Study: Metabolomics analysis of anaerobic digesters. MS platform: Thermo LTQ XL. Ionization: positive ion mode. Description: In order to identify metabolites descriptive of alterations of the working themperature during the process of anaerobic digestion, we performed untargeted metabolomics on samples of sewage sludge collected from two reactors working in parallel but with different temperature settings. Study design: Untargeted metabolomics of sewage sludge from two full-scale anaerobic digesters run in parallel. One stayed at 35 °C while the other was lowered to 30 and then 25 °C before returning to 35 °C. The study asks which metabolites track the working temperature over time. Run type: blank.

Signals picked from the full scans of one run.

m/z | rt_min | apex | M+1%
164.110 | 11.23 | 6.2e6 | -
130.159 | 11.25 | 9.1e5 | -
140.002 | 11.26 | 1.4e6 | -
74.096 | 11.27 | 9.8e5 | -
288.110 | 11.29 | 5.9e5 | -
59.060 | 11.36 | 4.6e5 | -
164.110 | 11.42 | 6.1e6 | -
158.996 | 11.42 | 7.2e5 | 3
140.002 | 11.44 | 1.3e6 | -
130.159 | 11.47 | 8.2e5 | -
130.159 | 11.55 | 9.0e5 | -
59.060 | 11.55 | 5.8e5 | -
130.159 | 11.60 | 9.6e5 | -
140.002 | 11.63 | 1.3e6 | -
74.096 | 11.64 | 1.0e6 | -
158.996 | 11.66 | 7.0e5 | -
164.110 | 11.67 | 6.7e6 | -
59.060 | 11.67 | 5.9e5 | -
286.114 | 11.69 | 1.4e7 | -
324.070 | 11.69 | 4.4e6 | 6
79.989 | 11.69 | 5.2e5 | -
164.110 | 11.70 | 5.0e6 | -
130.159 | 11.72 | 9.0e5 | -
74.096 | 11.79 | 9.8e5 | -
74.096 | 11.82 | 9.7e5 | 2
130.159 | 11.82 | 9.4e5 | -
74.096 | 11.86 | 1.0e6 | 2
79.989 | 11.86 | 5.0e5 | -
74.096 | 11.91 | 8.6e5 | -
140.002 | 11.92 | 1.2e6 | -
130.159 | 11.94 | 1.0e6 | -
140.002 | 12.01 | 1.1e6 | -
130.159 | 12.01 | 8.9e5 | -
130.159 | 12.10 | 1.1e6 | -
74.096 | 12.10 | 1.0e6 | 3
158.996 | 12.10 | 6.9e5 | -
59.060 | 12.10 | 5.7e5 | -
79.989 | 12.11 | 4.4e5 | 2
130.159 | 12.17 | 1.1e6 | -
140.002 | 12.17 | 1.1e6 | -
140.002 | 12.23 | 1.3e6 | -
74.096 | 12.23 | 9.9e5 | -
158.996 | 12.23 | 6.8e5 | -
74.096 | 12.26 | 9.4e5 | -
130.159 | 12.27 | 9.8e5 | -
158.996 | 12.32 | 7.2e5 | -
74.096 | 12.33 | 8.3e5 | -
219.017 | 12.38 | 5.6e5 | -
164.110 | 12.48 | 7.5e6 | -
74.096 | 12.48 | 8.6e5 | -
158.996 | 12.49 | 8.3e5 | -
79.989 | 12.49 | 4.5e5 | -
140.002 | 12.55 | 1.2e6 | -
140.002 | 12.61 | 1.4e6 | -
181.028 | 12.61 | 8.6e5 | -
74.096 | 12.64 | 1.0e6 | -
59.060 | 12.64 | 5.8e5 | -
130.159 | 12.69 | 1.2e6 | -
164.110 | 12.70 | 8.9e6 | -
140.002 | 12.70 | 1.5e6 | -
74.096 | 12.70 | 9.7e5 | -
140.002 | 12.73 | 1.4e6 | -
74.096 | 12.73 | 1.1e6 | -
74.096 | 12.77 | 1.0e6 | -
140.002 | 12.80 | 1.4e6 | -
130.159 | 12.85 | 1.2e6 | -
59.060 | 12.85 | 6.4e5 | -
181.028 | 12.86 | 9.1e5 | -
130.159 | 12.92 | 1.2e6 | -
158.996 | 12.92 | 1.0e6 | -
164.110 | 12.94 | 9.7e6 | -
140.002 | 12.94 | 1.7e6 | -
181.028 | 12.94 | 1.1e6 | -
74.096 | 12.94 | 9.9e5 | -
158.996 | 13.02 | 1.3e6 | -
158.012 | 13.04 | 4.6e5 | -
165.109 | 13.07 | 4.2e5 | -
130.159 | 13.10 | 1.2e6 | -
74.096 | 13.10 | 1.0e6 | -
140.002 | 13.11 | 2.0e6 | -
181.028 | 13.11 | 1.1e6 | -
140.002 | 13.16 | 2.1e6 | -
130.159 | 13.20 | 1.2e6 | -
164.110 | 13.26 | 1.5e7 | -
140.002 | 13.26 | 2.3e6 | -
130.159 | 13.26 | 1.3e6 | -
165.109 | 13.26 | 6.3e5 | 5
200.023 | 13.32 | 9.8e6 | -
74.096 | 13.33 | 9.4e5 | -
59.060 | 13.36 | 9.0e5 | -
282.013 | 13.36 | 5.0e5 | 9
200.023 | 13.38 | 1.4e7 | 6
140.002 | 13.38 | 4.5e6 | -
184.045 | 13.38 | 1.6e6 | 3
158.012 | 13.38 | 1.4e6 | -
199.039 | 13.38 | 8.4e5 | -
165.051 | 13.38 | 7.4e5 | 7
183.061 | 13.38 | 5.7e5 | 4
158.996 | 13.39 | 2.8e6 | -
175.001 | 13.41 | 4.2e5 | -
200.023 | 13.42 | 1.3e7 | -
158.996 | 13.42 | 3.0e6 | 2
181.028 | 13.42 | 2.5e6 | -
256.965 | 13.42 | 2.4e6 | 3
199.001 | 13.42 | 2.0e6 | 5
316.986 | 13.42 | 1.4e6 | 6
297.991 | 13.42 | 1.2e6 | 4
157.974 | 13.42 | 6.0e5 | -
140.002 | 13.43 | 4.2e6 | 2
219.018 | 13.43 | 2.4e6 | -
218.034 | 13.43 | 1.4e6 | 4
140.002 | 13.52 | 4.6e6 | -
158.996 | 13.55 | 2.3e6 | -
164.110 | 13.60 | 1.3e7 | -
158.012 | 13.62 | 1.0e6 | -
199.001 | 13.64 | 1.6e6 | 5
184.045 | 13.64 | 1.0e6 | -
74.096 | 13.64 | 7.4e5 | -
164.110 | 13.65 | 1.3e7 | -
140.002 | 13.65 | 3.1e6 | -
158.996 | 13.65 | 2.0e6 | -
59.060 | 13.65 | 1.0e6 | -
157.975 | 13.65 | 4.6e5 | -
130.159 | 13.67 | 9.0e5 | -
200.023 | 13.73 | 1.0e7 | -
158.012 | 13.73 | 9.5e5 | -
59.060 | 13.73 | 9.2e5 | -
59.060 | 13.74 | 8.5e5 | -
165.109 | 13.77 | 6.4e5 | -
59.060 | 13.80 | 9.9e5 | -
74.096 | 13.83 | 8.0e5 | -
140.002 | 13.84 | 2.8e6 | -
199.039 | 13.84 | 5.3e5 | -
74.096 | 13.86 | 7.9e5 | -
140.002 | 13.87 | 2.2e6 | -
130.159 | 13.89 | 1.0e6 | -
165.109 | 13.95 | 6.8e5 | -
200.023 | 13.99 | 7.8e6 | -
74.096 | 13.99 | 9.4e5 | -
59.060 | 13.99 | 9.1e5 | -
164.110 | 14.01 | 1.6e7 | 6
60.044 | 14.08 | 4.0e5 | -
74.096 | 14.09 | 9.7e5 | -
59.060 | 14.09 | 7.4e5 | -
130.159 | 14.12 | 1.1e6 | -
164.110 | 14.18 | 1.6e7 | -
140.002 | 14.18 | 2.1e6 | -
59.060 | 14.18 | 1.1e6 | -
74.096 | 14.18 | 1.0e6 | -
60.044 | 14.18 | 4.9e5 | -
130.159 | 14.20 | 1.2e6 | -
181.028 | 14.20 | 1.1e6 | -
158.996 | 14.21 | 1.5e6 | -
130.159 | 14.23 | 1.3e6 | -
165.109 | 14.23 | 7.3e5 | -
158.012 | 14.23 | 6.7e5 | -
166.107 | 14.23 | 4.3e5 | -
158.996 | 14.31 | 1.4e6 | -
140.002 | 14.33 | 2.0e6 | -
74.096 | 14.34 | 1.0e6 | 3
130.159 | 14.36 | 1.3e6 | -
164.110 | 14.40 | 1.5e7 | -
200.023 | 14.40 | 6.6e6 | -
60.044 | 14.40 | 5.0e5 | -
59.060 | 14.45 | 9.8e5 | -
60.044 | 14.45 | 5.0e5 | -
140.002 | 14.51 | 1.9e6 | -
130.159 | 14.51 | 1.3e6 | -
158.996 | 14.52 | 1.4e6 | -
74.096 | 14.56 | 1.1e6 | -
200.023 | 14.58 | 6.9e6 | -
130.159 | 14.58 | 1.4e6 | -
158.012 | 14.58 | 7.0e5 | -
60.044 | 14.58 | 5.1e5 | -
140.002 | 14.59 | 1.8e6 | -
164.110 | 14.62 | 1.4e7 | -
140.002 | 14.65 | 1.7e6 | -
158.012 | 14.65 | 6.3e5 | -
74.096 | 14.67 | 9.9e5 | -
59.060 | 14.71 | 1.0e6 | -
60.044 | 14.74 | 5.0e5 | -
165.109 | 14.77 | 6.1e5 | -
164.110 | 14.78 | 1.2e7 | -
140.002 | 14.80 | 1.4e6 | -
165.109 | 14.81 | 5.9e5 | -
60.044 | 14.81 | 5.2e5 | -
59.060 | 14.86 | 9.0e5 | -
181.028 | 14.86 | 7.7e5 | -
130.159 | 14.87 | 1.5e6 | -
130.159 | 14.90 | 1.4e6 | -
59.060 | 14.93 | 8.8e5 | -
164.110 | 14.95 | 1.3e7 | -
130.159 | 15.03 | 1.5e6 | -
74.096 | 15.03 | 1.1e6 | -
164.110 | 15.05 | 1.3e7 | -
59.060 | 15.05 | 1.2e6 | -
354.907 | 15.05 | 6.2e5 | -
140.002 | 15.08 | 9.2e5 | -
158.996 | 15.08 | 6.7e5 | -
140.002 | 15.14 | 8.9e5 | -
60.044 | 15.15 | 6.3e5 | 2
196.918 | 15.17 | 6.8e5 | -
59.060 | 15.20 | 1.0e6 | -
164.110 | 15.21 | 1.2e7 | -
74.096 | 15.21 | 1.1e6 | -
140.002 | 15.23 | 7.2e5 | -
164.110 | 15.24 | 1.1e7 | -
196.918 | 15.26 | 7.7e5 | -
130.159 | 15.31 | 1.6e6 | -
74.096 | 15.31 | 1.1e6 | -
74.096 | 15.33 | 1.0e6 | -
237.944 | 15.36 | 9.2e5 | -
196.918 | 15.36 | 7.9e5 | -
74.096 | 15.39 | 1.0e6 | -
140.002 | 15.40 | 6.8e5 | -
130.159 | 15.42 | 1.6e6 | -
74.096 | 15.42 | 1.2e6 | -
59.060 | 15.43 | 1.1e6 | -
164.110 | 15.45 | 9.6e6 | 0
140.002 | 15.46 | 6.7e5 | -
74.096 | 15.48 | 1.1e6 | -
79.989 | 15.49 | 4.2e5 | -
59.060 | 15.51 | 1.2e6 | -
60.044 | 15.51 | 6.2e5 | 2
140.002 | 15.54 | 6.1e5 | -
74.096 | 15.62 | 1.2e6 | 3
59.060 | 15.62 | 1.1e6 | -
140.002 | 15.62 | 6.5e5 | -
130.492 | 15.62 | 4.2e5 | -
164.110 | 15.64 | 9.4e6 | -
60.044 | 15.67 | 5.9e5 | -
59.060 | 15.68 | 1.1e6 | -
164.110 | 15.70 | 1.0e7 | -
130.159 | 15.71 | 1.7e6 | 5
74.096 | 15.76 | 1.0e6 | -
59.060 | 15.77 | 9.1e5 | -
196.918 | 15.82 | 9.5e5 | -
164.110 | 15.83 | 9.8e6 | -
130.159 | 15.86 | 1.3e6 | -
60.044 | 15.86 | 5.7e5 | -
74.096 | 15.89 | 1.1e6 | -
140.002 | 15.89 | 4.7e5 | -
165.109 | 15.89 | 4.0e5 | -
60.044 | 15.92 | 6.5e5 | 2
59.060 | 15.93 | 1.1e6 | 2
79.989 | 15.95 | 4.2e5 | -
130.159 | 15.96 | 1.5e6 | -
74.096 | 15.96 | 1.0e6 | -
74.096 | 16.02 | 1.0e6 | -
140.002 | 16.07 | 4.8e5 | -
130.159 | 16.08 | 1.2e6 | -
164.110 | 16.14 | 8.9e6 | -
59.060 | 16.14 | 1.1e6 | -
196.918 | 16.14 | 1.0e6 | -
74.096 | 16.14 | 1.0e6 | -
60.044 | 16.17 | 6.0e5 | -
130.159 | 16.20 | 1.4e6 | -
140.002 | 16.21 | 3.9e5 | -
130.492 | 16.24 | 5.5e5 | -
196.918 | 16.29 | 1.4e6 | 1
255.955 | 16.29 | 4.6e5 | 4
59.060 | 16.32 | 1.1e6 | -
60.044 | 16.32 | 5.2e5 | -
74.096 | 16.35 | 8.7e5 | -
256.939 | 16.39 | 6.1e6 | 3
255.940 | 16.39 | 8.0e5 | -
130.492 | 16.39 | 7.1e5 | -
254.938 | 16.39 | 5.6e5 | -
237.944 | 16.41 | 1.8e6 | 3
130.159 | 16.44 | 1.3e6 | -
130.492 | 16.48 | 6.2e5 | -
297.965 | 16.48 | 5.6e5 | 5
253.939 | 16.48 | 4.0e5 | -
74.096 | 16.52 | 8.9e5 | -
196.918 | 16.63 | 1.2e6 | -
74.096 | 16.63 | 1.0e6 | -
60.044 | 16.63 | 5.6e5 | -
59.060 | 16.69 | 1.1e6 | -
164.110 | 16.70 | 8.6e6 | -
196.918 | 16.70 | 1.1e6 | -
164.110 | 16.78 | 8.7e6 | -
130.159 | 16.81 | 1.5e6 | -
74.096 | 16.82 | 9.3e5 | -
60.044 | 16.82 | 5.3e5 | -
74.096 | 16.85 | 8.8e5 | -
60.044 | 16.85 | 4.6e5 | -
164.110 | 16.86 | 9.0e6 | -
140.002 | 16.91 | 4.0e5 | -
164.110 | 16.95 | 9.6e6 | -
59.060 | 16.95 | 9.5e5 | -
165.109 | 16.95 | 3.8e5 | -
74.096 | 16.98 | 9.3e5 | 3
130.159 | 17.09 | 1.5e6 | -
196.918 | 17.09 | 7.1e5 | -
60.044 | 17.09 | 5.0e5 | -
59.060 | 17.10 | 9.3e5 | 2
165.109 | 17.13 | 3.9e5 | -
60.044 | 17.18 | 4.4e5 | -
130.159 | 17.20 | 1.5e6 | -
59.060 | 17.20 | 9.9e5 | -
60.044 | 17.20 | 5.6e5 | -
59.060 | 17.25 | 8.8e5 | -
74.096 | 17.25 | 8.2e5 | -
165.109 | 17.25 | 4.4e5 | -
74.096 | 17.29 | 8.0e5 | -
164.110 | 17.32 | 1.0e7 | -
130.159 | 17.32 | 1.6e6 | -
74.096 | 17.32 | 8.8e5 | -
196.918 | 17.32 | 5.6e5 | 2
140.002 | 17.37 | 3.8e5 | -
74.096 | 17.40 | 9.3e5 | -
59.060 | 17.40 | 8.2e5 | -
130.159 | 17.43 | 1.6e6 | -
59.060 | 17.44 | 9.4e5 | -
74.096 | 17.44 | 9.3e5 | -
60.044 | 17.44 | 4.8e5 | 2
60.044 | 17.49 | 4.0e5 | -
74.096 | 17.50 | 9.2e5 | -
165.109 | 17.53 | 4.4e5 | -
59.060 | 17.56 | 9.0e5 | -
164.110 | 17.59 | 1.1e7 | -
59.060 | 17.61 | 9.9e5 | -
60.044 | 17.62 | 5.0e5 | -
164.110 | 17.66 | 1.1e7 | -
130.159 | 17.66 | 1.5e6 | -
140.001 | 17.69 | 4.0e5 | -
165.109 | 17.71 | 4.9e5 | -
59.060 | 17.72 | 8.1e5 | -
130.159 | 17.77 | 1.4e6 | -
130.159 | 17.80 | 1.4e6 | -
74.096 | 17.80 | 8.8e5 | -
164.110 | 17.89 | 9.9e6 | -
130.159 | 17.93 | 1.5e6 | -
59.060 | 17.93 | 1.1e6 | -
74.096 | 17.93 | 9.4e5 | -
60.044 | 17.93 | 5.5e5 | -
165.109 | 17.93 | 4.5e5 | -
59.060 | 17.99 | 1.1e6 | -
60.044 | 17.99 | 4.8e5 | -
164.110 | 18.01 | 1.1e7 | -
200.023 | 18.01 | 1.3e6 | -
130.159 | 18.04 | 1.6e6 | -
74.096 | 18.05 | 8.9e5 | -
165.109 | 18.05 | 5.2e5 | -
164.110 | 18.11 | 1.1e7 | -
74.096 | 18.12 | 8.3e5 | -
60.044 | 18.12 | 5.0e5 | -
59.060 | 18.14 | 9.7e5 | -
59.060 | 18.23 | 1.1e6 | -
59.060 | 18.29 | 1.1e6 | -
74.096 | 18.32 | 7.1e5 | -
165.109 | 18.32 | 4.7e5 | -
130.159 | 18.33 | 1.5e6 | -
59.060 | 18.38 | 7.8e5 | -
74.096 | 18.42 | 8.1e5 | -
130.159 | 18.44 | 1.4e6 | -
59.060 | 18.44 | 1.1e6 | -
60.044 | 18.44 | 5.0e5 | -
164.110 | 18.45 | 1.1e7 | 0
164.110 | 18.54 | 1.1e7 | -
59.060 | 18.54 | 1.1e6 | -
165.109 | 18.56 | 4.9e5 | -
60.044 | 18.59 | 4.6e5 | 2
74.096 | 18.62 | 7.4e5 | -
59.060 | 18.63 | 1.0e6 | -
59.060 | 18.66 | 9.4e5 | -
130.159 | 18.68 | 1.3e6 | -
165.109 | 18.74 | 5.5e5 | -
59.060 | 18.77 | 1.0e6 | -
60.044 | 18.77 | 4.6e5 | -
59.060 | 18.80 | 9.3e5 | -
164.110 | 18.82 | 1.2e7 | -
130.159 | 18.87 | 1.5e6 | -
74.096 | 18.94 | 7.5e5 | -
165.109 | 19.03 | 4.4e5 | -
130.159 | 19.06 | 1.4e6 | -
59.060 | 19.06 | 1.2e6 | -
74.096 | 19.06 | 7.5e5 | -
60.044 | 19.08 | 5.2e5 | -
74.096 | 19.09 | 7.6e5 | -
165.109 | 19.09 | 4.9e5 | -
164.110 | 19.12 | 1.1e7 | -
59.060 | 19.12 | 1.2e6 | -
164.110 | 19.29 | 1.1e7 | -
59.060 | 19.33 | 1.1e6 | -
130.159 | 19.35 | 1.3e6 | -
74.096 | 19.36 | 7.4e5 | -
60.044 | 19.42 | 4.5e5 | -
164.110 | 19.43 | 1.1e7 | -
74.096 | 19.45 | 7.2e5 | -
59.060 | 19.46 | 1.1e6 | -
60.044 | 19.52 | 4.2e5 | -
59.060 | 19.54 | 9.7e5 | -
164.110 | 19.57 | 1.1e7 | -
200.023 | 19.57 | 8.4e5 | -
165.109 | 19.66 | 4.8e5 | -
130.159 | 19.69 | 1.2e6 | -
59.060 | 19.69 | 1.1e6 | -
74.096 | 19.69 | 7.4e5 | -
59.060 | 19.72 | 9.7e5 | -
